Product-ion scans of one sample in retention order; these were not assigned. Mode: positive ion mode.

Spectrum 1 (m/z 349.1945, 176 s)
+++, >25%: [129.103	133.983	141.111	147.102	148.055	159.085	206.923	218.001	223.941	247.035	264.976	269.926	290.901	301.917]

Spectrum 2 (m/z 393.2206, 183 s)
+++, >25%: [126.092	137.099	145.093	149.032	156.057	158.993	197.103	203.105	211.029	222.087	258.872	300.121	371.900	377.903]

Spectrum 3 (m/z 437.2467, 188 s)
+++, >25%: [143.091	168.043	190.965	219.136	226.893	232.142	244.010	282.918	292.124	297.973	299.710	317.227	326.996	360.868]

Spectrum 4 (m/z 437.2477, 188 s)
+++, >25%: [129.103	132.098	157.060	159.115	169.134	210.076	233.095	255.047	262.119	270.116	274.068	301.927	384.236	394.094]

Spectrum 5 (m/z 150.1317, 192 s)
+++, >25%: [134.096	135.103	150.128]
++, 5-25%: [93.066	105.067	107.073	117.060	119.073	120.080	122.098	134.939	136.108	137.001	138.951]

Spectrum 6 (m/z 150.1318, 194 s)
+++, >25%: [120.080	134.095	135.103]
++, 5-25%: [92.903	100.951	106.065	115.055	133.088	136.108	148.107	150.128]
+, <5%: [117.056	118.063	139.010]

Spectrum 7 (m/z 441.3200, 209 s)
+++, >25%: [116.069	185.165	213.159	229.155]
++, 5-25%: [98.096	133.077	183.044	186.164	199.178	200.177	214.161	248.062	279.122	369.188]

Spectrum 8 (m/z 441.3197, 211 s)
+++, >25%: [116.070	185.163	213.158	229.151]
++, 5-25%: [117.070	161.104	169.084	186.166	227.175	233.153	289.955	292.029	329.690	341.157]

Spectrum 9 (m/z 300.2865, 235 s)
+++, >25%: [140.143]
++, 5-25%: [135.082	141.146	157.021	166.129	167.028	173.909	178.910	178.995	205.903	227.097	235.163	263.726	278.096]

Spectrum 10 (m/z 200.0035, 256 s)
+++, >25%: [101.948	122.949	140.959	141.958	156.962	158.970	174.974	176.981]
++, 5-25%: [114.959	131.970	137.965	138.962	139.005	159.962]

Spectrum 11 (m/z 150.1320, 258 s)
+++, >25%: [134.096	135.103]
++, 5-25%: [93.071	105.055	107.074	110.064	117.071	120.079	121.081	136.108	137.111	148.108]
+, <5%: [104.050	143.001]

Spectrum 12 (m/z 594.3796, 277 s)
+++, >25%: [104.105	184.071	558.337	559.362	576.358	577.349]
++, 5-25%: [106.114	133.102	251.162	415.835	432.976	445.362	456.081	578.350]

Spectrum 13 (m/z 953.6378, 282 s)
+++, >25%: [488.295	489.307]
++, 5-25%: [151.073	226.139	259.128	345.235	430.287	431.301	448.295	449.302	467.320	484.376	490.304	541.287]

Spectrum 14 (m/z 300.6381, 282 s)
+++, >25%: [139.073	179.104	181.166	203.096	217.041	219.983	226.112	229.783	242.108	244.127	253.110	253.210	255.128	283.078]

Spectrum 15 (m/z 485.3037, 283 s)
+++, >25%: [115.066	195.038	199.145	222.998	236.119	258.082	328.189	368.110	394.244	412.287	414.805	468.856	476.810	483.263]

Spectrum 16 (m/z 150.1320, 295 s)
+++, >25%: [134.095	135.104]
++, 5-25%: [107.072	120.080	121.092	136.108]
+, <5%: [93.064	94.075	106.065	108.056	119.071	122.097	132.077	138.086]

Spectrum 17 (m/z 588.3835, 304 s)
+++, >25%: [184.074]
++, 5-25%: [97.063	149.093	169.089	185.076	197.077	231.170	294.141	332.271	365.095	405.221	490.773	544.817	569.283]

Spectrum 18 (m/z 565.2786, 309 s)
+++, >25%: [439.155	440.157	441.170]
++, 5-25%: [151.119	185.036	225.065	228.031	259.073	279.125	339.149	357.109	401.118	435.209	442.174]

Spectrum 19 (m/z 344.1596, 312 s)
+++, >25%: [91.054	131.002	147.028	156.037	158.997	170.999	228.054	228.172	237.062	263.123	264.123	289.146	293.055	307.164]

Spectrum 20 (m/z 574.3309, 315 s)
+++, >25%: [184.073]
++, 5-25%: [104.108	291.162	312.124	345.130	358.848	372.798	385.172	448.213	469.834	487.191	513.214	538.837	560.377]

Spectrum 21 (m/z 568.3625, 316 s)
+++, >25%: [135.008	442.245	443.249]
++, 5-25%: [107.088	119.084	121.064	132.104	277.141	280.167	371.405	400.134	444.241	483.268	490.540]

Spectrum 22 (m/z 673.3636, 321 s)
+++, >25%: [119.085	121.102	133.101	135.082	135.117	161.133	163.060	187.145	197.136	213.164	215.179	239.177	257.189	275.199]

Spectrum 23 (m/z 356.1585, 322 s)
+++, >25%: [131.003	138.031	147.030	158.999	161.101	162.035	190.053	207.895	209.131	228.056	275.123	287.118	311.068	313.146]

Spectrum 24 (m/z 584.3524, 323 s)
+++, >25%: [104.106	184.072]
++, 5-25%: [125.002	157.105	185.077	258.113	297.139	311.051	315.076	407.018	480.877	524.205	566.333	567.328]

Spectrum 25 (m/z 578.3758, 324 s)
+++, >25%: [104.105	132.098	181.085	184.074	246.137	281.170	321.131	332.140	411.269	450.884	543.327	559.331	560.357	561.371]

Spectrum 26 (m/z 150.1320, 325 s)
+++, >25%: [134.095	135.104]
++, 5-25%: [91.053	105.056	106.061	119.072	120.080	121.081	136.108]
+, <5%: [91.071	93.067	94.062	107.066	133.097]

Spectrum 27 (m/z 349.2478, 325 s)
+++, >25%: [105.068	117.070	119.084	121.101	131.084	133.100	145.101	147.117	160.117	169.100	173.133	197.128	199.145	215.177]

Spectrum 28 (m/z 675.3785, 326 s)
+++, >25%: [133.102	145.049	159.116	161.132	163.060	173.132	175.147	215.178	241.193	257.190	259.206	333.243	351.253	352.258]

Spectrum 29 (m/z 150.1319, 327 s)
+++, >25%: [120.080	134.096	135.103	136.107]
++, 5-25%: [95.072	106.064	107.071	121.083]
+, <5%: [93.069	94.081	103.055	108.089	113.978	137.104]

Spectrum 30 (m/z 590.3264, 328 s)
+++, >25%: [405.297	406.304]
++, 5-25%: [133.101	175.148	184.073	203.142	260.044	289.214	331.260	332.272	349.270	387.286	407.325	468.255]

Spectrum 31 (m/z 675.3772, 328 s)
+++, >25%: [135.116	147.117	161.131	175.146	189.122	213.163	259.207	351.251	673.343]
++, 5-25%: [163.061	173.135	175.113	241.196	257.193]

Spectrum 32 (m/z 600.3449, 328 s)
+++, >25%: [104.104	184.074	474.217]
++, 5-25%: [153.056	157.063	186.093	198.082	239.089	283.113	321.185	365.138	373.871	390.173	475.245]

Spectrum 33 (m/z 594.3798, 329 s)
+++, >25%: [468.258	469.262]
++, 5-25%: [104.105	132.102	149.128	184.066	276.141	329.864	405.294	406.308	461.017	470.258	508.287	591.294]

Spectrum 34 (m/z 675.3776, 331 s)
+++, >25%: [147.116	161.131	163.059	199.147	241.195	242.205	259.205	260.212	351.251]
++, 5-25%: [133.103	149.094	159.117	171.117	175.144]

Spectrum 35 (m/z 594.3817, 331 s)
+++, >25%: [104.105	132.101	133.105	176.090	234.138	293.157	306.153	387.228	388.222	428.218	468.257]
++, 5-25%: [101.063	184.082	307.153]

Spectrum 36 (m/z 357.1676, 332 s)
+++, >25%: [156.034	158.997	219.059	228.058	276.129	293.053]
++, 5-25%: [105.068	159.113	161.069	173.016	195.102	236.175	267.125	311.072]

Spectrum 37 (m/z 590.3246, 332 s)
+++, >25%: [104.106	184.071	242.044	260.057	331.261	349.274	405.298	468.257	485.266	486.263	503.282	504.278]
++, 5-25%: [332.268	406.309]

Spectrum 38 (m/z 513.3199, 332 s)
+++, >25%: [107.084	133.100	213.165	510.276	511.274]
++, 5-25%: [95.088	98.983	175.151	185.140	241.190	259.209	366.951	389.828	477.094]

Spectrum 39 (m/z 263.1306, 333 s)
+++, >25%: [97.029	98.973	131.002	149.010	156.036	261.136]
++, 5-25%: [100.991	118.026	132.023	135.121	155.921	164.932	175.034	185.015]

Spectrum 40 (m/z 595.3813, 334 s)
+++, >25%: [104.106	132.104	184.077	306.154	468.261	469.262	509.284]
++, 5-25%: [85.978	234.124	344.017	386.221	387.239	466.796	595.372]

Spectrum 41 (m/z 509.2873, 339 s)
+++, >25%: [107.961	123.041	132.103	153.051	178.109	251.124	279.132	280.154	281.109	290.904	347.182	377.157	421.262	447.236]

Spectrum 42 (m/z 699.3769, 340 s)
+++, >25%: [233.121	437.196	533.271	697.352]
++, 5-25%: [119.084	163.104	183.111	285.217	306.998	444.260	455.318	490.128	549.235	565.958]

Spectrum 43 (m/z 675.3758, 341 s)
+++, >25%: [437.194]
++, 5-25%: [107.086	119.082	243.216	265.151	338.158	353.276	379.186	405.953	438.200	439.210	468.776	469.086	513.307]

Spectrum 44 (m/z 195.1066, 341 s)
+++, >25%: [121.027]
++, 5-25%: [93.034	94.041	95.049	114.972	123.028	123.083	133.034	140.964	149.055	156.959	159.045	165.069	174.992]

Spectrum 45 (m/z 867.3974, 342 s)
+++, >25%: [453.168	454.174]
++, 5-25%: [137.063	187.141	437.201	439.195	454.792	455.172	456.164	533.278	534.273	535.257	566.205	611.467]

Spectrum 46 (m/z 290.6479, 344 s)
+++, >25%: [104.107	184.072	185.075	240.099]
++, 5-25%: [105.071	112.992	151.016	165.048	166.066	180.952	181.022	222.018	223.060	236.993]

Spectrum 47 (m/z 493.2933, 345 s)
+++, >25%: [107.086	184.074]
++, 5-25%: [97.027	98.983	131.083	145.095	170.105	173.092	183.113	185.076	194.085	275.123	331.233	432.259]

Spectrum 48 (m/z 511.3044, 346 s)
+++, >25%: [107.083	119.084	121.100	145.099	147.117	159.116	161.095	161.130	173.132	197.130	215.178	229.193	239.180	257.189]

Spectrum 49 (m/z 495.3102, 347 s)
+++, >25%: [91.053	95.086	105.069	109.100	119.084	127.040	129.066	131.084	133.100	161.133	175.127	184.073	333.244	334.237]

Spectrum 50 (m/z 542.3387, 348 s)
+++, >25%: [104.105	184.072]
++, 5-25%: [105.109	185.078	359.256]
+, <5%: [98.981	124.997	161.131	166.066	198.211	208.053	226.082	343.027	410.040]

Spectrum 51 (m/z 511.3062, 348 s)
+++, >25%: [105.066	121.099	133.101	135.115	147.119	159.115	163.146	171.119	173.132	175.150	199.148	259.202	277.215	351.251]

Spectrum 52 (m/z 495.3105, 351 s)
+++, >25%: [104.106	184.074]
++, 5-25%: [122.034	135.036	185.077	196.099	201.012	240.103	251.131	264.028	274.108	364.036	397.833	433.366]

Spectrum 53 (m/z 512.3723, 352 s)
+++, >25%: [104.107	105.071	119.085	132.101	135.115	149.094	161.133	171.116	175.114	178.105	185.131	241.195	279.895	351.255]

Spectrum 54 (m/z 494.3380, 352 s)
+++, >25%: [184.073]
++, 5-25%: [98.033	104.104	107.090	113.057	119.083	163.147	171.120	211.153	221.080	311.253	344.027	425.087	494.331]

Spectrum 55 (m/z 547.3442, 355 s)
+++, >25%: [184.073]
++, 5-25%: [91.050	97.030	130.073	138.066	157.100	171.122	175.147	181.092	192.142	193.014	217.070	293.064	302.148]

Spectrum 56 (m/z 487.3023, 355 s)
+++, >25%: [95.089	104.112	169.084	186.987	203.053	229.014	230.085	252.125	283.133	313.179	315.119	316.197	338.409	471.277]

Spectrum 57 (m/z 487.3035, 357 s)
+++, >25%: [109.103	179.065	184.124	235.199	235.221	237.028	239.055	243.016	245.121	261.022	282.922	283.099	384.856	442.276]

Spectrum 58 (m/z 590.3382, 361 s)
+++, >25%: [146.981	349.267	385.271	405.300	407.257	408.256	531.248]
++, 5-25%: [184.072	284.099	347.275	386.287	387.277	406.305	570.801]

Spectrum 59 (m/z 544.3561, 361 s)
+++, >25%: [184.074]
++, 5-25%: [104.104	105.110	124.998	133.104	185.078	211.091	276.088	380.857	424.980	435.141	479.112	487.286	530.170]

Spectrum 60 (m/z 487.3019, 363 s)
+++, >25%: [123.076	149.129	215.031	220.949	223.072	229.057	289.136	316.870	345.209	360.876	381.238	388.885	431.234	463.246]

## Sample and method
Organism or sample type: Acropora yongei
MS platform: maXis
Material: coral tissue extract
Method: C18 UPLC, positive ESI, maXis Q-TOF
Extract: 70% methanol
Study: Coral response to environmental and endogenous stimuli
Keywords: coral, bleaching, growth, ontogeny
Repository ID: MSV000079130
